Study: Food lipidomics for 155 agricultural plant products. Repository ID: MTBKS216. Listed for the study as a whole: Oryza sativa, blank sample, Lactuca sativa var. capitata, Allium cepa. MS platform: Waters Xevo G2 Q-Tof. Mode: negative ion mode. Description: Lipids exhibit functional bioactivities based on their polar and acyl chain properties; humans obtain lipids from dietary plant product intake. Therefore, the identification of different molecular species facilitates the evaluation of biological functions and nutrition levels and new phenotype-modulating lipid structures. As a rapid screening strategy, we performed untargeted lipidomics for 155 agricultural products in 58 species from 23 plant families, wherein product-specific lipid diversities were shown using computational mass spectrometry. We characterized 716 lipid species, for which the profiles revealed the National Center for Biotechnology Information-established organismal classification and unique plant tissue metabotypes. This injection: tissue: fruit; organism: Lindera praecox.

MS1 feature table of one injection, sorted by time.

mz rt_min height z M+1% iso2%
123.055 5.39 2.5e2 - - -
857.603 5.39 6.9e2 - - -
732.439 5.39 3.9e2 - - -
136.053 5.39 2.1e2 - - -
769.443 5.40 3.7e2 - - -
694.456 5.40 6.7e2 - - -
802.563 5.40 4.2e2 - - -
873.690 5.40 3.6e2 - - -
735.467 5.40 2.6e2 - - -
148.051 5.40 2.6e2 - - -
1369.947 5.40 2.3e2 - - -
752.564 5.41 5.4e2 - - -
758.445 5.41 4.4e2 - - -
793.427 5.41 4.3e2 - - -
159.975 5.41 2.0e2 - - -
726.619 5.41 1.6e2 - - -
1195.905 5.41 2.9e2 - - -
647.474 5.41 2.7e2 - - -
999.726 5.42 2.5e2 - - -
796.569 5.42 3.9e2 - - -
320.709 5.42 2.4e2 - - -
753.561 5.42 1.8e2 - - -
784.594 5.42 6.3e2 - - -
979.753 5.42 3.5e2 - - -
858.603 5.42 2.7e2 - - -
797.583 5.42 2.5e2 - - -
730.599 5.43 6.5e2 - - -
682.596 5.43 5.0e2 - - -
1498.145 5.43 2.8e2 1 91 -
876.709 5.43 2.3e2 - - -
977.740 5.43 1.8e2 - - -
922.622 5.44 6.8e2 1 68 -
699.581 5.44 2.7e2 - - -
987.642 5.44 1.6e2 - - -
877.699 5.44 1.5e2 - - -
666.606 5.45 7.1e2 1 33 -
702.576 5.45 6.6e2 1 66 92
761.631 5.45 1.6e2 - - -
985.643 5.46 6.9e2 - - -
826.588 5.46 6.0e2 - - -
876.722 5.46 3.2e2 - - -
1544.101 5.46 2.2e2 - - -
647.458 5.46 1.7e2 - - -
1171.893 5.46 1.7e2 - - -
984.639 5.47 5.6e2 - - -
922.633 5.47 5.1e2 - - -
843.649 5.47 4.8e2 - - -
700.498 5.47 2.1e2 - - -
299.204 5.48 6.3e2 - - -
674.475 5.48 5.1e2 - - -
783.581 5.48 4.1e2 - - -
924.699 5.48 3.2e2 - - -
754.430 5.48 2.4e2 - - -
101.932 5.48 2.0e2 - - -
109.043 5.49 4.8e2 - - -
819.639 5.49 2.7e2 - - -
756.451 5.49 2.5e2 - - -
1367.953 5.49 2.4e2 - - -
986.661 5.49 1.7e2 - - -
159.979 5.49 1.6e2 - - -
769.426 5.50 4.4e2 - - -
875.703 5.50 4.1e2 - - -
793.441 5.51 4.9e2 - - -
842.605 5.51 5.0e2 - - -
858.685 5.51 1.6e2 - - -
320.718 5.52 2.0e2 - - -
1016.668 5.52 5.0e2 - - -
954.670 5.52 4.3e2 1 71 -
758.460 5.52 3.9e2 - - -
101.934 5.52 3.6e2 - - -
968.608 5.52 2.9e2 - - -
856.612 5.53 5.8e2 - - -
691.438 5.53 3.1e2 - - -
1472.083 5.53 2.7e2 - - -
1566.066 5.53 2.5e2 - - -
1495.055 5.53 1.6e2 - - -
1365.903 5.53 2.6e2 - - -
1017.676 5.54 6.0e2 - - -
1016.686 5.54 4.3e2 - - -
647.473 5.54 2.2e2 - - -
670.456 5.54 7.2e2 - - -
898.535 5.54 4.9e2 1 31 -
824.613 5.54 4.5e2 - - -
700.501 5.54 2.9e2 - - -
1173.916 5.54 2.5e2 - - -
144.880 5.55 3.8e2 - - -
763.453 5.55 2.8e2 - - -
866.590 5.55 2.8e2 - - -
1367.925 5.55 2.6e2 - - -
949.718 5.55 5.6e2 1 54 -
490.441 5.55 3.4e2 - - -
674.475 5.55 3.1e2 - - -
821.654 5.55 2.8e2 - - -
1495.071 5.55 2.7e2 - - -
883.588 5.56 4.5e2 - - -
797.608 5.57 4.8e2 - - -
759.471 5.57 2.5e2 - - -
647.465 5.58 2.4e2 - - -
772.392 5.58 2.3e2 - - -
1496.077 5.58 1.9e2 - - -
783.596 5.58 1.7e2 - - -
698.477 5.58 6.9e2 - - -
856.606 5.58 5.7e2 - - -
975.745 5.58 2.8e2 - - -
739.464 5.58 2.5e2 - - -
685.487 5.58 1.9e2 - - -
734.468 5.59 5.8e2 - - -
1367.952 5.59 3.3e2 - - -
1007.726 5.59 2.7e2 - - -
855.596 5.59 3.9e2 - - -
898.539 5.59 3.5e2 - - -
975.702 5.59 3.1e2 - - -
818.661 5.59 2.9e2 - - -
1368.930 5.59 2.9e2 - - -
692.433 5.59 2.1e2 - - -
869.615 5.60 3.2e2 - - -
698.490 5.60 5.9e2 - - -
829.603 5.60 3.1e2 - - -
1005.721 5.60 6.6e2 - - -
820.655 5.60 6.0e2 - - -
299.205 5.60 4.7e2 - - -
1367.933 5.60 3.4e2 - - -
802.552 5.60 2.3e2 - - -
825.623 5.60 1.9e2 - - -
842.601 5.61 5.1e2 - - -
722.635 5.61 4.2e2 - - -
845.672 5.61 3.4e2 - - -
1006.741 5.61 3.8e2 - - -
1365.912 5.61 2.1e2 - - -
896.686 5.61 1.6e2 - - -
670.449 5.62 5.9e2 - - -
810.592 5.62 3.0e2 - - -
950.727 5.62 2.6e2 - - -
796.386 5.62 2.5e2 - - -
142.882 5.62 1.8e2 - - -
676.589 5.62 5.0e2 - - -
771.400 5.62 2.5e2 - - -
801.617 5.62 1.9e2 - - -
736.582 5.62 1.7e2 - - -
800.598 5.62 5.3e2 - - -
669.625 5.62 3.8e2 - - -
734.459 5.63 6.3e2 - - -
322.715 5.63 2.9e2 - - -
830.604 5.63 2.5e2 - - -
753.625 5.63 2.1e2 - - -
828.602 5.63 6.3e2 - - -
950.712 5.63 2.9e2 - - -
739.452 5.63 2.2e2 - - -
843.644 5.64 3.6e2 - - -
759.474 5.64 2.8e2 - - -
766.592 5.64 2.5e2 - - -
668.620 5.64 7.1e2 - - -
702.613 5.64 6.4e2 1 43 -
715.623 5.64 5.1e2 - - -
793.428 5.64 3.6e2 - - -
968.591 5.64 2.6e2 - - -
121.040 5.64 2.4e2 - - -
735.464 5.64 2.4e2 - - -
639.608 5.64 1.8e2 - - -
970.556 5.64 1.7e2 - - -
1391.933 5.65 1.7e2 - - -
144.883 5.66 2.7e2 - - -
819.653 5.67 7.2e2 - - -
1532.109 5.67 1.8e2 - - -
901.678 5.68 7.0e2 - - -
299.202 5.68 3.8e2 - - -
144.880 5.68 3.7e2 - - -
1508.102 5.68 3.0e2 - - -
901.666 5.69 5.0e2 - - -
876.650 5.69 4.2e2 - - -
191.015 5.69 3.3e2 - - -
838.674 5.69 3.3e2 - - -
923.697 5.69 2.9e2 - - -
699.486 5.70 4.7e2 - - -
819.636 5.70 4.6e2 - - -
779.592 5.70 3.3e2 - - -
899.646 5.70 4.3e2 - - -
765.643 5.70 4.0e2 - - -
846.681 5.71 3.3e2 - - -
936.651 5.71 2.7e2 - - -
1353.092 5.71 2.8e2 - - -
1377.106 5.71 2.2e2 - - -
713.608 5.71 2.1e2 - - -
322.715 5.71 4.2e2 - - -
979.737 5.71 3.6e2 - - -
810.597 5.71 2.6e2 - - -
903.659 5.71 2.2e2 - - -
778.589 5.72 6.4e2 - - -
824.629 5.72 3.9e2 - - -
902.671 5.72 3.8e2 - - -
647.459 5.72 3.6e2 - - -
739.445 5.72 2.5e2 - - -
1045.742 5.72 1.9e2 - - -
734.461 5.72 5.2e2 - - -
906.700 5.72 3.5e2 - - -
1074.699 5.72 2.2e2 - - -
691.439 5.73 3.6e2 - - -
969.678 5.73 2.8e2 - - -
718.586 5.73 4.8e2 - - -
844.642 5.73 4.4e2 - - -
